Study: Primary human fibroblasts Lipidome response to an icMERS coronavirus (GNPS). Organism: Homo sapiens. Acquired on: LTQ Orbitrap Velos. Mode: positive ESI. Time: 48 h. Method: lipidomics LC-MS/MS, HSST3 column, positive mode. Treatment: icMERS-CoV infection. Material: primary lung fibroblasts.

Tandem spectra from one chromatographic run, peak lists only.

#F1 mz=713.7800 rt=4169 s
up to 5%: 109.101 / 296.330 / 297.333 / 324.361 / 325.366 / 564.635
5 to 25%: 132.138 / 133.141 / 580.639
over 25%: 581.641 / 582.645

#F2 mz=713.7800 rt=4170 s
up to 5%: 583.504
5 to 25%: 580.831 / 695.825
over 25%: 581.779 / 582.739

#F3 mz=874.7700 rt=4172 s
up to 5%: 578.670 / 579.671 / 599.631
5 to 25%: 574.647 / 575.655 / 600.643 / 602.637 / 603.657 / 839.898 / 857.237
over 25%: 576.648 / 577.617 / 601.641 / 857.914

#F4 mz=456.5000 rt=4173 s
up to 5%: 106.894 / 150.894 / 279.011 / 302.164 / 409.805 / 410.458
5 to 25%: 311.350 / 312.353 / 339.381 / 340.384 / 368.411
over 25%: 300.325 / 301.329 / 302.332

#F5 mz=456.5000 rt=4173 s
up to 5%: 330.328 / 438.420
over 25%: 300.352 / 301.331 / 302.346

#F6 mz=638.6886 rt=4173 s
over 25%: 157.101 / 158.104 / 282.315 / 283.263 / 311.293 / 325.364 / 328.356 / 329.360 / 330.362 / 338.377 / 356.388 / 357.390 / 620.642 / 620.699

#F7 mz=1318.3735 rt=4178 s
over 25%: 664.823 / 683.765 / 684.764 / 693.516 / 695.682 / 708.793 / 709.783 / 711.868 / 713.036 / 737.106 / 968.868 / 1261.967 / 1301.349 / 1302.432

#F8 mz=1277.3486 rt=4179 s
5 to 25%: 325.063 / 342.013 / 357.191 / 504.173 / 669.808 / 1244.994
over 25%: 281.139 / 341.086 / 355.112 / 356.175 / 429.145 / 430.239 / 431.220 / 503.169

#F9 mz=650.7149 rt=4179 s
up to 5%: 153.166 / 328.338 / 368.371 / 632.138 / 634.419
5 to 25%: 295.313 / 300.304 / 323.315 / 356.404 / 370.405 / 398.398
over 25%: 310.341 / 632.871 / 633.745

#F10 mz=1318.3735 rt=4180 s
over 25%: 678.458 / 681.735 / 683.762 / 693.629 / 697.767 / 706.686 / 707.641 / 708.617 / 710.609 / 711.809 / 712.710 / 713.673 / 714.696 / 1300.164

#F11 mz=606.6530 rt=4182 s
5 to 25%: 587.805 / 589.799
over 25%: 588.806

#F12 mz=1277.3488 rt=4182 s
5 to 25%: 267.043 / 281.130 / 325.236 / 342.086 / 578.093 / 1244.210 / 1259.359
over 25%: 341.061 / 355.087 / 356.102 / 429.145 / 430.205 / 503.138 / 504.165

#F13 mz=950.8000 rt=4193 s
up to 5%: 628.657 / 629.776 / 915.997
5 to 25%: 581.776 / 627.666 / 649.658 / 650.652 / 651.649 / 933.034
over 25%: 580.771 / 603.696 / 604.681 / 605.654 / 933.960

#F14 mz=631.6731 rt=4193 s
5 to 25%: 151.084 / 365.418 / 379.415 / 421.509 / 435.506 / 463.559 / 477.550 / 491.577 / 505.599 / 519.620 / 547.623 / 561.672 / 614.631
over 25%: 613.731

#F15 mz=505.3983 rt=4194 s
5 to 25%: 253.259 / 281.203 / 283.101 / 379.426 / 393.425 / 417.190 / 421.509 / 445.238 / 447.243 / 449.417 / 469.446 / 486.771 / 488.478
over 25%: 487.469

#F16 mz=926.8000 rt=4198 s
5 to 25%: 577.675 / 604.673 / 625.651 / 626.680 / 627.673 / 652.688 / 653.680 / 891.921 / 908.283 / 910.667
over 25%: 578.662 / 579.639 / 909.092 / 909.950

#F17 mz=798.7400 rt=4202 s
up to 5%: 526.182 / 539.596 / 554.262 / 581.681 / 780.866 / 781.838
5 to 25%: 496.536 / 497.539 / 551.610
over 25%: 523.612 / 524.565 / 525.524 / 552.591 / 553.549

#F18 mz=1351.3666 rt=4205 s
5 to 25%: 281.110 / 324.919 / 342.093 / 343.012 / 431.133
over 25%: 341.159 / 355.112 / 356.159 / 357.124 / 429.103 / 430.165 / 503.189 / 504.169 / 505.221

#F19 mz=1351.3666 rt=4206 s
5 to 25%: 281.103 / 325.060 / 342.088 / 504.266 / 742.777 / 766.836 / 1318.522 / 1333.488
over 25%: 341.115 / 355.113 / 356.120 / 429.130 / 430.180 / 503.308

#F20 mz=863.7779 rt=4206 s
over 25%: 95.085 / 155.113 / 184.073 / 197.080 / 313.252 / 454.895 / 471.821 / 550.590 / 551.485 / 590.654 / 606.654 / 807.674 / 844.919 / 845.932

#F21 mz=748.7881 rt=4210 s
up to 5%: 95.086 / 109.101 / 123.116 / 185.077 / 674.752
over 25%: 184.073

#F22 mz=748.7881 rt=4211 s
up to 5%: 385.292 / 607.709 / 714.895 / 730.028
5 to 25%: 184.001 / 364.256 / 674.852 / 695.820 / 730.849
over 25%: 713.824 / 731.817

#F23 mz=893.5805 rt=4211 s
up to 5%: 375.461 / 580.767
5 to 25%: 339.988 / 875.058 / 875.983 / 876.689
over 25%: 501.576 / 519.548

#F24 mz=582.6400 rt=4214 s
up to 5%: 564.983
over 25%: 563.923 / 582.649

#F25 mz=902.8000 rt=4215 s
up to 5%: 578.635 / 579.644 / 628.662 / 629.712 / 630.669 / 631.657
5 to 25%: 867.916 / 884.971
over 25%: 601.684 / 602.680 / 603.654 / 604.654 / 605.649 / 885.929

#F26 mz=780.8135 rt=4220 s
5 to 25%: 389.478 / 509.488 / 639.723 / 715.947 / 720.764 / 721.592 / 722.855 / 723.851 / 727.897 / 761.995
over 25%: 392.301 / 745.788 / 762.909 / 763.894

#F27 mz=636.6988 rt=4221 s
up to 5%: 301.266 / 590.795
5 to 25%: 296.354 / 324.349 / 328.388 / 338.410 / 357.315 / 619.677
over 25%: 300.336 / 356.424 / 618.807

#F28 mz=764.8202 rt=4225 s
up to 5%: 378.380 / 579.690 / 689.816 / 704.788 / 706.809 / 748.868
5 to 25%: 184.024 / 623.605 / 711.866 / 728.897 / 746.305
over 25%: 729.873 / 746.935 / 747.856

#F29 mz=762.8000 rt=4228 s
5 to 25%: 184.997 / 378.324 / 649.872 / 702.908 / 704.918 / 726.872 / 728.950 / 730.772 / 744.033
over 25%: 184.039 / 577.638 / 727.920 / 744.967 / 745.888

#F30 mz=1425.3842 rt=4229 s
5 to 25%: 325.012 / 343.065 / 504.229 / 505.156 / 1408.540
over 25%: 341.019 / 342.114 / 355.113 / 356.104 / 357.131 / 429.155 / 430.149 / 431.186 / 503.123
